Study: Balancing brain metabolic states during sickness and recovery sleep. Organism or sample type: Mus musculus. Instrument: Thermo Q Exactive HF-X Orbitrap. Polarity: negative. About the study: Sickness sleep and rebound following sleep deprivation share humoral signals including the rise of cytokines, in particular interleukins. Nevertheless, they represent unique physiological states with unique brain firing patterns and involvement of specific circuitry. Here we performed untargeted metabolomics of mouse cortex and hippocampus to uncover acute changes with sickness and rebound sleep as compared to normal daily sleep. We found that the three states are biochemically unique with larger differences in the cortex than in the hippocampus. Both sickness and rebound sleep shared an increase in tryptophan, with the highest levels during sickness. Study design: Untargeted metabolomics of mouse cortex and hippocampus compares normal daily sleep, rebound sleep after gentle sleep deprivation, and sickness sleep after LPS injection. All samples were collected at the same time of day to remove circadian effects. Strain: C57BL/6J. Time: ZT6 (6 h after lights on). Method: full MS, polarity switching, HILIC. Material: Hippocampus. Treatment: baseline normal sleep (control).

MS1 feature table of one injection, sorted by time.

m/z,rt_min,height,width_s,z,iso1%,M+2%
135.0672,2.91,9.0e5,9,-,-,-
146.0719,2.91,8.9e5,6,-,-,-
82.0296,2.91,8.2e5,12,-,-,-
162.0781,2.91,8.2e5,12,-,-,-
108.0200,2.91,8.1e5,11,-,-,-
162.0668,2.91,8.1e5,12,-,-,-
116.0250,2.91,7.7e5,4,-,-,-
189.0777,2.91,7.6e5,7,-,-,-
225.0886,2.91,7.4e5,8,-,-,-
200.0937,2.91,7.3e5,11,-,-,-
149.0464,2.91,7.0e5,10,-,-,-
123.0672,2.91,6.5e5,12,-,-,-
90.0095,2.91,6.5e5,6,-,-,-
174.0780,2.91,6.4e5,12,-,-,-
104.0252,2.91,6.4e5,11,-,-,-
66.0095,2.91,6.1e5,12,-,-,-
184.0624,2.91,6.0e5,6,-,-,-
216.0884,2.91,6.0e5,7,-,-,-
161.0463,2.91,4.9e5,9,-,-,-
119.0611,2.91,4.9e5,7,-,-,-
204.0885,2.91,4.8e5,10,-,-,-
93.0092,2.91,4.8e5,7,-,-,-
210.0781,2.91,4.6e5,4,-,-,-
185.0826,2.91,4.6e5,6,-,-,-
158.0464,2.91,4.6e5,10,-,-,-
190.0729,2.91,4.6e5,15,-,-,-
187.0617,2.91,4.5e5,8,-,-,-
80.9650,2.91,4.4e5,11,-,-,-
136.9910,2.91,4.3e5,4,-,-,-
135.0308,2.91,4.2e5,12,-,-,-
211.0732,2.91,4.0e5,4,-,-,-
160.0512,2.91,4.0e5,11,-,-,-
165.0777,2.91,3.9e5,11,-,-,-
158.0719,2.91,3.4e5,10,-,-,-
156.0563,2.91,3.4e5,10,-,-,-
137.0464,2.91,3.3e5,4,-,-,-
239.1045,2.91,3.3e5,10,-,-,-
191.0934,2.91,3.2e5,16,-,-,-
174.0668,2.91,3.1e5,6,-,-,-
196.0623,2.91,3.1e5,4,-,-,-
164.0462,2.91,3.1e5,16,-,-,-
67.0299,2.91,3.1e5,8,-,-,-
208.0644,2.93,2.3e6,6,1,9,-
478.2929,2.93,8.4e5,8,1,27,-
148.0625,2.93,6.7e5,11,-,-,-
114.0193,2.93,4.8e5,15,-,-,-
212.0936,2.93,4.3e5,13,-,-,-
202.0729,2.93,4.3e5,12,-,-,-
188.0932,2.93,4.3e5,7,-,-,-
183.0670,2.93,3.9e5,10,-,-,-
173.0461,2.93,3.9e5,13,-,-,-
146.0355,2.93,3.9e5,11,-,-,-
227.1042,2.93,3.8e5,10,-,-,-
252.0996,2.93,3.4e5,10,-,-,-
201.0889,2.93,3.3e5,11,-,-,-
177.0222,2.93,3.2e5,4,-,-,-
436.2823,2.93,3.1e5,7,-,-,-
275.1681,2.93,3.0e5,30,-,-,-
435.2506,2.95,3.0e6,4,1,21,-
582.3402,2.95,1.7e6,4,1,32,-
329.0188,2.95,1.5e6,4,-,-,-
494.3243,2.95,1.5e6,4,-,-,-
452.2773,2.95,1.3e6,4,-,-,-
468.1032,2.95,1.3e6,6,-,-,-
451.0890,2.95,1.2e6,4,-,-,-
584.3563,2.95,1.2e6,4,-,-,-
71.0135,2.95,1.2e6,12,-,-,-
226.1080,2.95,9.5e5,4,-,-,-
76.9878,2.95,9.2e5,8,-,-,-
437.2662,2.95,8.9e5,4,-,-,-
308.1624,2.95,8.4e5,3,-,-,-
261.1337,2.95,7.9e5,4,-,-,-
158.0818,2.95,4.9e5,6,-,-,-
156.0298,2.95,4.0e5,10,-,-,-
152.9954,2.95,3.0e5,8,-,-,-
321.1546,2.97,4.9e6,4,-,-,-
134.0468,2.97,4.8e6,3,-,-,-
130.0505,2.97,4.1e6,3,-,-,-
176.0382,2.97,4.0e6,4,1,8,-
115.0397,2.97,3.7e6,4,-,-,-
111.0084,2.97,3.4e6,3,-,-,-
143.0345,2.97,2.7e6,3,-,-,-
359.0295,2.97,2.6e6,6,-,-,-
385.1259,2.97,2.4e6,3,-,-,-
143.0709,2.97,2.3e6,4,-,-,-
129.0553,2.97,2.0e6,6,-,-,-
180.0331,2.97,2.0e6,3,-,-,-
111.0196,2.97,1.9e6,4,-,-,-
137.0352,2.97,1.5e6,4,-,-,-
99.0085,2.97,1.4e6,4,-,-,-
247.1181,2.97,1.4e6,3,-,-,-
86.0246,2.97,1.2e6,11,-,-,-
215.0919,2.97,1.2e6,4,-,-,-
133.0866,2.97,1.1e6,4,-,-,-
160.0617,2.97,1.1e6,8,-,-,-
131.0709,2.97,1.0e6,4,-,-,-
227.2011,2.97,9.8e5,62,-,-,-
156.0662,2.97,9.7e5,6,-,-,-
170.0818,2.97,9.1e5,4,-,-,-
131.0345,2.97,8.8e5,4,-,-,-
122.0720,2.97,8.8e5,7,-,-,-
174.0225,2.97,7.9e5,4,-,-,-
83.0136,2.97,7.4e5,3,-,-,-
220.0642,2.97,7.3e5,4,-,-,-
201.0765,2.97,7.2e5,4,-,-,-
188.0562,2.97,7.1e5,6,-,-,-
464.2770,2.97,7.0e5,4,-,-,-
274.0747,2.97,6.6e5,3,-,-,-
221.0296,2.97,6.0e5,3,-,-,-
228.0881,2.97,5.4e5,7,-,-,-
159.1022,2.97,5.4e5,4,-,-,-
215.1037,2.97,5.2e5,6,-,-,-
99.0449,2.97,4.6e5,7,-,-,-
165.0552,2.97,4.6e5,7,-,-,-
284.1248,2.97,4.4e5,3,-,-,-
112.0400,2.97,4.3e5,7,-,-,-
127.0397,2.97,4.1e5,12,-,-,-
185.0451,2.97,4.0e5,10,-,-,-
145.0138,2.97,3.9e5,7,-,-,-
114.0557,2.97,3.5e5,10,-,-,-
187.0972,2.97,3.4e5,9,-,-,-
159.0301,2.97,3.4e5,7,-,-,-
145.0866,2.97,3.4e5,10,-,-,-
187.0798,2.97,3.4e5,8,-,-,-
94.0295,2.97,3.3e5,9,-,-,-
72.9929,2.97,3.2e5,15,-,-,-
203.0931,2.97,3.2e5,10,-,-,-
127.0509,2.97,3.2e5,28,-,-,-
201.1239,2.97,3.1e5,7,-,-,-
155.0458,2.97,3.1e5,11,-,-,-
222.0768,2.97,3.0e5,12,-,-,-
143.1073,2.98,3.6e6,24,-,-,-
306.0758,2.98,1.3e6,4,-,-,-
151.0508,2.98,1.3e6,6,-,-,-
102.0557,2.98,9.6e5,33,-,-,-
241.0827,2.98,5.9e5,7,-,-,-
771.9288,2.98,5.4e5,3,-,-,-
474.1904,2.98,5.0e5,3,-,-,-
456.1801,2.98,4.6e5,3,-,-,-
770.9221,2.98,4.1e5,3,-,-,-
161.0464,2.98,4.1e5,9,-,-,-
153.0359,2.98,3.7e5,3,-,-,-
437.0733,2.98,3.6e5,4,-,-,-
244.1297,2.98,3.0e5,3,-,-,-
93.0343,3.00,4.3e6,20,-,-,-
432.1799,3.00,1.8e6,4,-,-,-
917.4785,3.00,4.6e5,3,2,78,-
138.0192,3.02,3.1e6,6,-,-,-
378.2406,3.02,1.6e6,6,1,20,-
105.0455,3.02,5.5e5,7,-,-,-
129.0302,3.02,3.6e5,4,-,-,-
376.2248,3.02,3.2e5,6,-,-,-
128.0349,3.06,3.5e6,4,-,-,-
73.0292,3.06,2.7e6,7,-,-,-
101.0605,3.08,4.6e6,9,-,-,-
143.1073,3.08,3.3e6,4,-,-,-
89.0173,3.11,4.0e6,8,-,-,-
91.0284,3.11,2.9e6,3,-,-,-
89.0307,3.11,2.0e6,6,-,-,-
91.0298,3.11,7.6e5,7,-,-,-
133.0515,3.11,3.6e5,6,-,-,-
163.0621,3.11,3.5e5,4,-,-,-
121.0291,3.13,3.8e6,7,-,-,-
73.0293,3.13,3.0e6,17,-,-,-
187.0414,3.13,2.3e6,10,-,-,-
84.0089,3.13,1.1e6,4,-,-,-
89.0192,3.13,6.7e5,11,-,-,-
145.0516,3.13,3.4e5,8,-,-,-
146.0818,3.19,4.2e5,21,-,-,-
89.0261,3.21,3.6e6,4,-,-,-
89.0178,3.23,4.5e6,4,-,-,-
89.0198,3.23,1.3e6,6,-,-,-
89.0395,3.23,7.1e5,4,-,-,-
187.0414,3.25,2.9e6,7,-,-,-
219.1062,3.26,1.5e6,25,-,-,-
103.0397,3.30,2.1e6,24,-,-,-
89.0392,3.30,1.1e6,7,-,-,-
157.1229,3.32,4.7e6,55,-,-,-
128.0349,3.32,4.1e6,38,-,-,-
129.0189,3.32,3.8e6,31,-,-,-
353.1445,3.32,8.6e5,9,-,-,-
89.0314,3.34,4.6e6,3,1,5,6
87.0450,3.34,3.9e6,30,-,-,-
111.0196,3.34,2.7e6,6,-,-,-
129.0917,3.34,2.6e6,34,-,-,-
93.0342,3.36,4.6e6,43,-,-,-
138.0192,3.36,3.2e6,42,-,-,-
281.0983,3.38,3.4e5,11,-,-,-
236.0042,3.45,8.9e5,19,-,-,-
273.0756,3.45,6.8e5,11,-,-,-
248.0794,3.45,6.7e5,9,-,-,-
107.0360,3.47,3.1e6,7,-,-,-
109.0404,3.47,2.2e6,4,-,-,-
221.0118,3.47,1.8e6,6,-,-,-
83.0249,3.47,1.3e6,6,-,-,-
132.0563,3.47,1.3e6,4,-,-,-
113.0354,3.47,6.2e5,6,-,-,-
120.0564,3.47,6.0e5,4,-,-,-
122.0356,3.47,5.7e5,7,-,-,-
145.0516,3.47,4.0e5,4,-,-,-
